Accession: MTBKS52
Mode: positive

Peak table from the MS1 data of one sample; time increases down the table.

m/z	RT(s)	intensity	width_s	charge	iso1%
613.537	1063	3.6e1	9	-	-
1450.692	1063	3.5e1	4	-	-
611.501	1063	2.3e1	4	-	-
886.777	1063	2.0e1	4	-	-
922.798	1063	1.8e1	3	-	-
673.878	1063	5.8e1	11	-	-
567.885	1063	2.8e1	7	-	-
1068.730	1063	1.4e1	5	-	-
809.858	1064	6.2e1	6	-	-
661.620	1064	6.0e1	8	-	-
401.937	1064	4.9e1	15	-	-
687.646	1064	4.0e1	4	-	-
1142.736	1064	3.7e1	5	-	-
583.586	1064	3.7e1	9	-	-
1210.706	1064	2.9e1	4	-	-
229.138	1064	2.9e1	6	-	-
597.625	1064	2.8e1	4	-	-
547.486	1064	2.7e1	4	-	-
661.640	1064	5.8e1	6	-	-
1074.733	1064	4.5e1	4	-	-
498.491	1064	2.7e1	3	-	-
446.881	1064	2.5e1	7	-	-
909.764	1064	2.5e1	6	-	-
786.816	1064	2.1e1	3	-	-
1043.799	1064	1.9e1	2	-	-
540.539	1065	6.0e1	8	-	-
581.573	1065	5.9e1	6	-	-
628.581	1065	5.1e1	4	-	-
565.538	1065	4.8e1	12	-	-
671.608	1065	4.6e1	10	-	-
561.511	1065	4.1e1	6	-	-
1314.738	1065	3.8e1	5	1	51
666.807	1065	3.7e1	3	-	-
556.575	1065	3.0e1	11	-	-
562.531	1065	6.0e1	4	-	-
659.606	1065	5.7e1	11	-	-
696.657	1065	5.4e1	4	-	-
675.641	1065	5.4e1	4	-	-
673.637	1065	5.4e1	8	-	-
656.592	1065	5.3e1	4	-	-
